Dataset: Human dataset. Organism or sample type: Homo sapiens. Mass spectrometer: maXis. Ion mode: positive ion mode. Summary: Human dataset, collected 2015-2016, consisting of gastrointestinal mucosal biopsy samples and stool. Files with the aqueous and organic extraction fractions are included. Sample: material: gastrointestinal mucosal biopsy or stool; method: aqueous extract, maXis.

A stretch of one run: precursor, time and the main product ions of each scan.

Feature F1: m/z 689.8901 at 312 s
#mass;I(rel)
133.0817;100
177.1068;67
144.0722;31
124.0767;28
166.0842;28
221.1317;27
155.0961;16
188.0975;13
102.0636;13
131.0669;8

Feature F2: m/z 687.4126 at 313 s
#mass;I(rel)
133.0813;100
177.1066;67
144.0719;39
155.0928;24
175.0901;23
166.0863;18
210.1115;17
188.0981;16
221.1308;16
243.1447;15

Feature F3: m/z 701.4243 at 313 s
#mass;I(rel)
133.0821;100
177.1066;67
144.0722;23
221.1316;22
155.0935;21
102.0641;16
166.0847;14
124.0763;12
146.0891;11
199.1183;10

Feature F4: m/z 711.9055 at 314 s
#mass;I(rel)
133.0823;100
177.1077;69
144.0729;45
166.0851;30
221.1327;21
188.0984;18
155.0948;14
265.1579;13
210.1097;13
124.0770;13

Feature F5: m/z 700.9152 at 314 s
#mass;I(rel)
133.0822;100
177.1070;63
221.1328;20
144.0723;20
155.0947;19
124.0772;17
102.0649;16
146.0896;14
199.1189;12
166.0854;11

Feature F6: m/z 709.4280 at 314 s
#mass;I(rel)
133.0820;100
177.1076;73
144.0726;32
221.1322;26
166.0851;21
155.0954;17
102.0633;15
124.0775;14
188.0993;13
210.1120;10

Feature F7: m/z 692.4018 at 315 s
#mass;I(rel)
133.0822;100
177.1070;65
102.0645;59
124.0769;44
155.0951;31
146.0904;22
221.1318;15
168.0995;15
175.0909;10
129.0985;8

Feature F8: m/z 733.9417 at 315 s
#mass;I(rel)
133.0868;100
177.1132;88
144.0779;40
166.0909;32
221.1400;28
188.1047;27
210.1166;13
155.0997;12
175.0975;12
232.1305;11

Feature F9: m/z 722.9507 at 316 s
#mass;I(rel)
133.0867;100
177.1135;72
155.0996;22
221.1403;21
144.0773;19
102.0669;17
124.0806;15
166.0907;14
199.1266;12
146.0953;10

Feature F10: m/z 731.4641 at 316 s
#mass;I(rel)
133.0869;100
177.1134;80
144.0777;39
221.1402;28
166.0907;24
188.1043;17
155.0999;15
124.0810;13
102.0678;13
199.1256;11

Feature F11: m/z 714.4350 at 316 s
#mass;I(rel)
133.0868;100
177.1133;54
102.0677;38
124.0807;34
155.0991;25
146.0940;22
175.0978;11
199.1257;11
134.0898;9
168.1070;8

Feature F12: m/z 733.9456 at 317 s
#mass;I(rel)
133.0869;100
177.1140;69
144.0787;41
166.0913;30
221.1404;20
188.1048;20
210.1182;14
232.1308;13
155.1004;12
265.1687;10

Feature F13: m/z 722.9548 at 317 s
#mass;I(rel)
133.0872;100
177.1136;61
221.1403;26
155.0996;23
102.0683;23
144.0770;19
124.0814;17
166.0918;14
175.0992;14
146.0951;12

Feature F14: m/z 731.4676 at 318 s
#mass;I(rel)
133.0870;100
177.1136;74
144.0776;32
221.1395;22
166.0906;21
210.1194;17
199.1269;17
102.0679;15
155.0999;13
134.0892;12

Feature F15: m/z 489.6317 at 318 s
#mass;I(rel)
133.0874;100
177.1139;50
102.0682;44
124.0817;29
146.0949;18
155.1007;18
131.0710;8
111.0735;5
175.0977;5
89.0611;5

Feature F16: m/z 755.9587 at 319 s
#mass;I(rel)
133.0874;100
177.1144;72
144.0784;53
166.0918;37
221.1409;26
188.1056;24
210.1180;14
265.1666;11
155.1008;10
102.0677;9

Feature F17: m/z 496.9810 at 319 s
#mass;I(rel)
133.0870;100
177.1140;68
102.0679;47
124.0813;38
146.0947;28
155.1008;19
144.0782;13
221.1407;12
481.2659;10
437.2415;9

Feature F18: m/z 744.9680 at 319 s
#mass;I(rel)
133.0872;100
177.1139;59
144.0775;21
155.0999;17
221.1400;16
124.0826;16
175.0975;14
166.0908;13
102.0681;12
146.0948;11

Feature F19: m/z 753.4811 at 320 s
#mass;I(rel)
133.0872;100
177.1135;77
144.0784;36
221.1409;29
166.0924;24
155.1001;14
175.0980;13
188.1052;12
102.0677;12
199.1274;11

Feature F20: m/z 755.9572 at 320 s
#mass;I(rel)
133.0869;100
177.1140;53
124.0809;21
175.0986;20
102.0681;20
221.1409;19
155.1006;19
144.0789;17
146.0942;14
166.0911;13

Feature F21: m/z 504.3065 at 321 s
#mass;I(rel)
133.0871;100
102.0684;55
177.1141;42
124.0813;35
146.0945;16
155.1003;14
111.0733;7
134.0904;7
175.0967;6
221.1416;5

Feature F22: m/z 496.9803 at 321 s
#mass;I(rel)
133.0869;100
102.0674;61
177.1131;60
155.0986;33
124.0836;25
111.0716;23
131.0726;23
144.0755;23
221.1354;22
479.2539;20

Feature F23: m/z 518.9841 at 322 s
#mass;I(rel)
133.0873;100
177.1145;56
102.0685;24
144.0786;23
124.0822;20
221.1425;15
155.1010;13
146.0963;11
166.0914;10
196.0891;9

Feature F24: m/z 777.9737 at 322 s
#mass;I(rel)
133.0875;100
177.1140;79
144.0786;38
221.1416;31
166.0919;28
188.1050;24
102.0682;16
155.1009;14
175.0984;14
178.1180;12

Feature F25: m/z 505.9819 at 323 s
#mass;I(rel)
133.0875;100
102.0680;48
177.1142;31
124.0812;26
146.0945;13
129.1044;8
117.0908;8
131.0723;7
221.1443;7
135.0926;7

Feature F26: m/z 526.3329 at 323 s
#mass;I(rel)
133.0876;100
177.1144;50
102.0683;43
124.0817;26
146.0953;18
155.1008;16
144.0782;11
221.1412;11
166.0919;8
481.2677;6

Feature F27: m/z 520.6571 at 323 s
#mass;I(rel)
133.0876;100
102.0684;52
177.1147;38
124.0818;31
146.0952;19
155.1004;14
134.0899;6
175.0993;5
221.1401;5
131.0724;5

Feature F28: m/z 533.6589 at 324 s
#mass;I(rel)
133.0873;100
177.1144;61
144.0784;34
166.0918;22
102.0685;22
124.0814;19
221.1416;15
146.0952;14
188.1049;12
155.1004;9

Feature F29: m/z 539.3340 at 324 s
#mass;I(rel)
133.0875;100
177.1143;63
144.0786;45
166.0922;29
221.1411;24
102.0683;20
124.0815;18
146.0958;13
188.1056;12
155.1004;11

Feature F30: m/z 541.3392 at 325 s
#mass;I(rel)
133.0873;100
177.1139;62
102.0680;30
124.0818;22
146.0949;17
144.0782;15
221.1406;13
155.1006;13
166.0920;9
437.2402;7

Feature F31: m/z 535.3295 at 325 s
#mass;I(rel)
133.0874;100
102.0682;55
177.1140;50
124.0818;37
146.0951;22
155.1006;15
134.0908;6
221.1410;5
175.0977;5
117.0918;5

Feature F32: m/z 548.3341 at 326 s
#mass;I(rel)
133.0873;100
177.1141;72
144.0782;39
166.0914;26
102.0677;25
221.1409;23
124.0813;19
155.1008;19
188.1045;14
146.0955;13

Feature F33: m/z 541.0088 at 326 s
#mass;I(rel)
133.0871;100
177.1141;48
102.0685;33
124.0818;25
146.0947;18
221.1413;13
144.0785;12
155.1003;10
166.0905;8
168.1078;7

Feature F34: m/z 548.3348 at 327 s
#mass;I(rel)
133.0874;100
177.1143;45
102.0686;37
124.0817;26
155.1005;19
146.0950;18
144.0781;7
221.1422;6
111.0739;5
175.0984;5

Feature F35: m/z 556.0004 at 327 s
#mass;I(rel)
133.0874;100
177.1143;57
102.0684;38
124.0820;32
146.0951;24
155.1002;19
144.0787;17
221.1411;12
166.0915;11
393.2131;7

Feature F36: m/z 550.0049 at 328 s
#mass;I(rel)
133.0866;100
102.0675;52
177.1130;44
124.0810;36
146.0940;17
155.0990;16
134.0894;8
131.0704;7
111.0727;6
175.0979;5

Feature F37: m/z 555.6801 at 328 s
#mass;I(rel)
133.0864;100
177.1132;62
102.0675;48
124.0810;33
144.0769;25
146.0943;22
155.0995;18
221.1390;16
168.1077;10
166.0903;8

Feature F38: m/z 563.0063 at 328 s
#mass;I(rel)
133.0866;100
177.1129;73
124.0810;31
102.0673;30
144.0773;27
221.1399;20
166.0902;20
146.0940;17
155.0998;14
188.1040;11

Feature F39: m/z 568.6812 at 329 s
#mass;I(rel)
133.0864;100
177.1129;82
144.0768;40
124.0807;28
102.0678;27
166.0905;24
221.1397;24
146.0939;18
155.0992;18
188.1038;14

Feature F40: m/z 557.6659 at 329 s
#mass;I(rel)
133.0864;100
177.1129;57
102.0672;56
124.0807;36
146.0942;20
144.0773;19
155.0993;18
166.0896;15
221.1397;13
525.2869;8

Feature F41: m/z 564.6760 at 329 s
#mass;I(rel)
133.0857;100
102.0671;63
177.1119;49
124.0803;34
146.0930;22
155.0988;18
134.0890;7
221.1382;6
131.0695;6
111.0724;5

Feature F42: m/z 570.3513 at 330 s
#mass;I(rel)
133.0856;100
177.1121;57
102.0670;34
124.0800;32
146.0932;22
155.0985;18
144.0764;16
221.1376;13
166.0888;10
168.1074;8

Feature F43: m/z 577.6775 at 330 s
#mass;I(rel)
133.0856;100
177.1119;74
144.0760;41
166.0896;24
102.0666;24
221.1380;18
124.0800;17
146.0930;17
188.1022;15
155.0978;14

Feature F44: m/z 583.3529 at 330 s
#mass;I(rel)
133.0855;100
177.1119;81
144.0765;55
166.0897;38
188.1031;23
221.1383;20
102.0669;18
124.0802;16
210.1164;13
146.0926;13

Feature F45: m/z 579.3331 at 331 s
#mass;I(rel)
133.0817;100
102.0640;49
177.1067;42
124.0766;33
146.0888;20
155.0938;13
111.0692;6
175.0906;6
134.0844;6
221.1313;6

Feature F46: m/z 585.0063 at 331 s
#mass;I(rel)
133.0816;100
177.1067;56
102.0639;34
124.0764;30
146.0887;22
155.0940;19
144.0721;18
221.1316;15
166.0842;14
168.1007;7

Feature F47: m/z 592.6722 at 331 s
#mass;I(rel)
133.0817;100
177.1066;79
144.0719;42
166.0850;25
102.0637;22
124.0763;20
221.1320;19
155.0939;16
188.0968;14
146.0890;14

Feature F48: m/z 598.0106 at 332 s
#mass;I(rel)
133.0815;100
177.1065;73
144.0720;55
166.0847;44
188.0972;23
221.1309;21
102.0638;17
124.0762;13
210.1102;12
155.0936;12

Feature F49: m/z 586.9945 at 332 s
#mass;I(rel)
133.0817;100
177.1066;65
102.0638;42
124.0762;31
146.0890;19
155.0937;19
144.0717;18
221.1316;14
166.0842;10
134.0849;7

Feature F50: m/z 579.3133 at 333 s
#mass;I(rel)
133.0766;100
102.0601;45
177.1000;42
124.0718;31
146.0826;20
155.0879;17
134.0794;8
111.0638;7
175.0860;6
168.0941;5

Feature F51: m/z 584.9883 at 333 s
#mass;I(rel)
133.0764;100
177.0999;50
102.0603;44
124.0720;35
146.0830;28
155.0881;19
144.0668;18
221.1230;11
166.0775;10
175.0853;8

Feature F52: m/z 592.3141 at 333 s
#mass;I(rel)
133.0767;100
102.0601;51
177.0998;48
124.0719;42
146.0832;24
155.0883;17
221.1232;9
175.0843;7
134.0800;6
131.0605;5

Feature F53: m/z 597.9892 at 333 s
#mass;I(rel)
133.0766;100
177.1001;55
102.0600;37
124.0717;34
146.0831;20
155.0882;16
144.0665;12
221.1230;12
134.0794;7
168.0948;7

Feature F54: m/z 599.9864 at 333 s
#mass;I(rel)
133.0768;100
177.0999;69
102.0600;40
124.0721;28
146.0833;24
144.0667;22
155.0878;17
221.1232;16
166.0781;12
188.0893;6

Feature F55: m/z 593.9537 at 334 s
#mass;I(rel)
133.0692;100
102.0542;48
177.0900;39
124.0651;32
146.0748;21
155.0792;21
134.0730;7
131.0538;7
117.0756;7
221.1093;6

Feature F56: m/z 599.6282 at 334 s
#mass;I(rel)
133.0690;100
177.0896;61
102.0541;34
124.0644;27
146.0751;22
144.0591;21
155.0795;18
221.1107;15
166.0688;11
131.0538;9

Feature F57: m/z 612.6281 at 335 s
#mass;I(rel)
133.0692;100
177.0901;62
102.0542;28
124.0649;27
155.0795;18
146.0750;17
144.0583;15
221.1107;13
166.0686;13
199.1000;7

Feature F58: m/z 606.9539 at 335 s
#mass;I(rel)
133.0691;100
177.0900;59
102.0543;50
124.0648;39
146.0750;24
155.0793;20
221.1093;9
131.0533;6
168.0853;6
175.0740;6

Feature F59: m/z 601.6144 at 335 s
#mass;I(rel)
133.0688;100
177.0896;43
124.0645;29
102.0541;28
146.0753;26
144.0567;23
221.1100;21
437.1785;11
131.0524;10
166.0670;10

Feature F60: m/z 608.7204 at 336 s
#mass;I(rel)
133.0893;100
102.0696;52
177.1172;41
124.0834;35
146.0972;20
155.1031;16
134.0927;9
131.0737;7
117.0945;6
111.0751;6

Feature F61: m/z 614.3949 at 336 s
#mass;I(rel)
133.0895;100
177.1170;78
102.0697;45
124.0835;33
144.0800;24
146.0976;22
155.1026;18
221.1437;16
166.0944;12
168.1119;8

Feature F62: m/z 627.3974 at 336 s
#mass;I(rel)
133.0895;100
177.1170;76
144.0803;32
102.0697;31
124.0837;28
166.0942;24
155.1028;21
221.1440;21
146.0975;20
188.1087;14

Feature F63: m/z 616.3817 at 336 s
#mass;I(rel)
133.0893;100
177.1169;58
124.0832;48
102.0699;46
146.0977;28
144.0806;20
221.1450;15
155.1029;15
168.1115;13
166.0936;11

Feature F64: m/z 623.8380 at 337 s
#mass;I(rel)
622.1545;100
133.1124;43
102.0876;22
177.1472;17
124.1048;16
540.1141;13
146.1224;8
155.1293;7
558.1282;5
478.0841;5

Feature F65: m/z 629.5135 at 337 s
#mass;I(rel)
133.1122;100
177.1474;53
102.0874;34
124.1050;26
155.1300;18
144.1051;17
146.1228;16
221.1825;14
166.1229;11
175.1311;9

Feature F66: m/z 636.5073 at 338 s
#mass;I(rel)
133.1124;100
177.1475;64
102.0876;32
124.1049;30
155.1298;24
146.1224;22
144.1052;20
221.1824;18
166.1227;15
175.1309;8

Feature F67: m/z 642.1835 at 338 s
#mass;I(rel)
133.1123;100
177.1474;61
124.1051;28
102.0877;26
221.1819;24
146.1225;22
155.1291;20
144.1054;20
166.1228;19
188.1414;8

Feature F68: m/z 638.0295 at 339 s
#mass;I(rel)
133.0808;100
102.0631;51
177.1052;46
124.0754;41
146.0876;22
155.0925;19
221.1300;7
111.0685;6
134.0839;6
131.0645;6

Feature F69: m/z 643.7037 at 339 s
#mass;I(rel)
133.0806;100
177.1053;57
102.0631;30
124.0755;29
146.0876;21
144.0710;19
155.0925;17
221.1295;14
166.0832;12
188.0957;7

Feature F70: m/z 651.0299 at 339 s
#mass;I(rel)
133.0807;100
177.1051;64
102.0633;33
124.0754;30
155.0925;24
146.0878;24
144.0711;14
221.1295;13
166.0829;8
168.1004;7

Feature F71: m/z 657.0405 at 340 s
#mass;I(rel)
133.0807;100
177.1050;64
102.0631;28
124.0754;28
155.0927;26
144.0706;26
146.0874;23
221.1296;22
166.0836;14
168.1003;10

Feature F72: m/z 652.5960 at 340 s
#mass;I(rel)
133.0587;100
102.0464;49
177.0764;48
124.0547;41
146.0633;23
155.0665;21
221.0927;10
134.0612;6
175.0611;6
168.0722;5

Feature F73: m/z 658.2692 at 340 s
#mass;I(rel)
133.0585;100
177.0756;78
102.0461;29
124.0550;27
144.0471;21
221.0932;20
146.0635;16
155.0671;16
166.0567;9
175.0598;9

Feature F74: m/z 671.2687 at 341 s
#mass;I(rel)
133.0583;100
177.0757;75
144.0468;27
166.0555;26
102.0458;25
146.0632;21
221.0928;21
124.0549;20
188.0644;16
155.0670;16

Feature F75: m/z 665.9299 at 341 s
#mass;I(rel)
133.0586;100
177.0760;57
102.0461;43
124.0553;30
146.0634;22
155.0672;21
221.0927;13
144.0475;9
168.0720;7
166.0547;6

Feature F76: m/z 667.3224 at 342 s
#mass;I(rel)
133.0693;100
177.0901;51
102.0543;44
124.0650;35
146.0753;27
155.0800;16
117.0759;9
221.1108;8
199.1003;6
134.0721;5

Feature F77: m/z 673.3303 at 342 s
#mass;I(rel)
133.0693;100
177.0899;63
102.0544;31
124.0645;28
146.0751;21
144.0588;20
221.1115;19
155.0794;18
166.0693;16
134.0723;9

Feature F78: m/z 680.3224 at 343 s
#mass;I(rel)
133.0692;100
177.0901;63
102.0543;38
124.0650;36
146.0753;26
155.0792;22
221.1110;15
144.0593;12
166.0693;10
131.0530;8

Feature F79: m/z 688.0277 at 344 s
#mass;I(rel)
133.0739;100
177.0960;70
102.0579;35
124.0695;31
146.0798;28
221.1190;26
155.0844;22
144.0645;20
168.0914;13
166.0753;13

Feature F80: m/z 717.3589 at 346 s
#mass;I(rel)
133.0742;100
177.0964;75
144.0641;31
166.0751;28
124.0695;27
221.1190;24
188.0869;21
102.0582;20
146.0805;19
155.0846;17

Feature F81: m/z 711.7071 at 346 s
#mass;I(rel)
133.0749;100
177.0977;62
102.0585;44
124.0704;39
155.0855;26
146.0816;26
221.1201;13
168.0937;8
175.0820;8
199.1079;8

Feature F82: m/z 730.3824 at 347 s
#mass;I(rel)
133.0749;100
177.0974;67
144.0644;25
124.0701;21
221.1201;20
155.0852;19
166.0760;18
102.0583;18
146.0818;16
188.0882;12

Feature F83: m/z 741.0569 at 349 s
#mass;I(rel)
133.0750;100
177.0983;50
102.0587;44
124.0705;41
155.0862;26
146.0816;22
221.1206;11
120.0701;9
131.0587;9
168.0931;8

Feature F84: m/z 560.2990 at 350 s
#mass;I(rel)
133.0752;100
177.0979;64
102.0587;50
124.0701;39
146.0815;28
144.0648;16
155.0862;15
221.1205;12
168.0930;10
134.0784;8

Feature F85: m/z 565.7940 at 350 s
#mass;I(rel)
133.0753;100
102.0590;52
177.0977;52
124.0705;39
146.0817;26
155.0862;20
221.1211;10
144.0644;9
134.0781;7
168.0927;7

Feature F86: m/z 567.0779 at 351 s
#mass;I(rel)
133.0818;100
102.0639;67
177.1070;47
124.0765;41
146.0886;26
155.0937;19
134.0850;7
221.1308;7
131.0650;6
168.1010;5

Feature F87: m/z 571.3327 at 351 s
#mass;I(rel)
133.0816;100
177.1068;51
102.0639;49
124.0762;42
146.0888;26
144.0714;13
155.0941;12
221.1317;10
166.0835;8
134.0845;8

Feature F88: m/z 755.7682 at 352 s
#mass;I(rel)
133.0816;100
177.1072;53
124.0764;45
102.0642;35
146.0886;24
155.0943;18
221.1302;13
168.1015;12
134.0846;11
117.0867;8

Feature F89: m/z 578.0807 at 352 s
#mass;I(rel)
133.0817;100
102.0640;53
177.1067;44
124.0765;34
146.0889;21
155.0938;15
221.1318;8
134.0848;7
131.0648;5
117.0871;5

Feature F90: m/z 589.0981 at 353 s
#mass;I(rel)
133.0837;100
177.1093;55
102.0656;50
124.0781;39
146.0912;24
155.0963;18
221.1347;7
134.0870;7
131.0677;6
168.1041;5

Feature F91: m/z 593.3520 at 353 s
#mass;I(rel)
133.0838;100
177.1094;61
102.0655;48
124.0781;41
146.0911;24
155.0961;14
144.0742;14
221.1347;14
166.0867;9
168.1038;6

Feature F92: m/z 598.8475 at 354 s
#mass;I(rel)
133.0838;100
177.1093;53
102.0655;42
124.0783;36
146.0910;24
155.0961;17
144.0735;13
221.1352;10
166.0864;9
168.1042;7

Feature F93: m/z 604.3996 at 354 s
#mass;I(rel)
133.0924;100
177.1208;60
102.0722;46
124.0864;34
146.1005;26
155.1060;16
144.0839;12
166.0970;12
221.1495;11
168.1147;8

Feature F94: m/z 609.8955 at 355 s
#mass;I(rel)
133.0925;100
177.1210;61
102.0722;33
124.0865;32
146.1004;24
155.1064;19
144.0834;13
221.1490;12
166.0971;9
168.1147;6

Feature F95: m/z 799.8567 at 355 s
#mass;I(rel)
133.0922;100
177.1207;63
124.0859;42
102.0723;35
146.1000;27
155.1062;20
221.1496;14
168.1129;11
199.1352;10
113.0644;9

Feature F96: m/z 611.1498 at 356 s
#mass;I(rel)
133.0921;100
102.0718;54
177.1201;49
124.0862;36
146.1003;25
155.1061;18
221.1481;9
111.0774;6
117.0960;6
131.0755;5

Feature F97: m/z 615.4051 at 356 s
#mass;I(rel)
133.0919;100
177.1202;53
102.0717;52
124.0860;40
146.1002;27
155.1054;21
144.0828;17
221.1489;14
168.1136;9
166.0973;9

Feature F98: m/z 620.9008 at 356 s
#mass;I(rel)
133.0921;100
177.1206;50
102.0719;48
124.0860;39
146.1002;27
155.1061;19
221.1482;9
168.1141;8
540.0316;7
175.1046;7

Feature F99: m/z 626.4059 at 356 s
#mass;I(rel)
133.0920;100
177.1203;63
102.0716;43
124.0863;39
146.1000;29
155.1059;18
144.0828;18
221.1484;15
166.0970;12
168.1140;8

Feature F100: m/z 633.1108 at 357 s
#mass;I(rel)
133.0812;100
177.1057;55
102.0634;47
124.0757;43
146.0881;26
155.0929;19
221.1306;8
168.0998;7
134.0839;6
144.0710;5

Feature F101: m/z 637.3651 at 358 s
#mass;I(rel)
133.0809;100
177.1055;56
102.0632;44
124.0757;34
146.0879;27
155.0926;20
144.0711;16
221.1297;13
166.0829;12
168.1003;8

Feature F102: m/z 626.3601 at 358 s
#mass;I(rel)
133.0807;100
177.1052;57
102.0632;47
124.0757;41
146.0876;26
155.0930;22
623.0067;21
221.1296;14
144.0712;13
168.0997;12

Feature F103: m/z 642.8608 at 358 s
#mass;I(rel)
133.0809;100
177.1057;61
102.0632;38
124.0757;36
146.0880;27
155.0930;22
221.1300;11
144.0710;9
168.0999;7
166.0837;6

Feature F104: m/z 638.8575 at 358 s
#mass;I(rel)
133.0808;100
177.1056;56
124.0758;39
102.0634;38
146.0878;29
155.0926;18
144.0711;16
221.1302;16
166.0835;12
168.1008;8

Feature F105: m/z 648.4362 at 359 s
#mass;I(rel)
133.0939;100
177.1230;60
102.0733;44
124.0879;42
146.1024;25
155.1083;16
144.0854;15
221.1515;12
166.1002;9
168.1168;8

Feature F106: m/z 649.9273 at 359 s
#mass;I(rel)
133.0939;100
177.1228;61
102.0732;47
124.0878;38
146.1024;29
155.1078;16
221.1519;16
144.0850;15
168.1166;10
166.0999;10

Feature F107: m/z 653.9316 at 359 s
#mass;I(rel)
133.0942;100
177.1231;54
102.0736;47
124.0880;40
146.1026;29
155.1082;20
221.1516;9
168.1167;7
134.0971;6
178.1267;5

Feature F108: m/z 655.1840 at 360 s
#mass;I(rel)
133.0941;100
102.0736;55
177.1232;51
124.0879;39
146.1022;25
155.1082;21
221.1518;8
168.1165;7
134.0975;6
117.0976;6

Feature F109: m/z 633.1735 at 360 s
#mass;I(rel)
133.0935;100
102.0730;52
177.1223;48
124.0872;42
146.1017;27
155.1074;17
115.0825;14
175.1058;14
111.0777;12
221.1520;11

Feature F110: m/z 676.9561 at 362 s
#mass;I(rel)
133.0456;100
177.0583;56
102.0361;56
124.0427;43
146.0492;28
155.0516;19
221.0708;10
168.0552;7
131.0301;6
111.0381;6

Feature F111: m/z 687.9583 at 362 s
#mass;I(rel)
133.0458;100
177.0586;56
102.0363;51
124.0428;42
146.0491;31
155.0517;24
221.0713;11
168.0555;8
175.0431;6
131.0301;6

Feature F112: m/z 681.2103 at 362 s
#mass;I(rel)
133.0452;100
177.0583;60
102.0362;48
124.0426;44
146.0490;29
155.0517;22
221.0713;12
144.0323;12
166.0386;10
134.0481;8

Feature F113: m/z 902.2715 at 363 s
#mass;I(rel)
133.0451;100
177.0582;67
124.0423;35
102.0360;31
155.0509;26
146.0489;23
221.0708;17
168.0544;14
199.0645;10
131.0291;9

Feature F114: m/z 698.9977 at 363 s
#mass;I(rel)
133.0525;100
102.0416;57
177.0674;51
124.0491;45
146.0564;28
155.0593;25
221.0826;9
168.0638;8
175.0515;6
131.0367;6

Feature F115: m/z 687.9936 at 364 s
#mass;I(rel)
133.0518;100
102.0412;55
177.0672;47
124.0490;38
146.0561;27
155.0591;21
221.0818;10
168.0638;8
175.0519;6
131.0373;6

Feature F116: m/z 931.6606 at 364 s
#mass;I(rel)
133.0518;100
177.0669;73
124.0486;41
102.0410;31
146.0560;26
155.0591;22
221.0814;15
168.0639;12
199.0744;9
117.0609;8

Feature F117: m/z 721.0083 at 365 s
#mass;I(rel)
133.0532;100
177.0686;58
102.0420;52
124.0497;47
146.0573;36
155.0601;26
221.0832;11
168.0646;9
131.0374;8
175.0527;7

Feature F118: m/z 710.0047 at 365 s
#mass;I(rel)
133.0526;100
177.0679;50
102.0416;45
124.0494;42
146.0569;27
155.0600;18
221.0839;9
168.0640;8
175.0524;6
117.0610;6
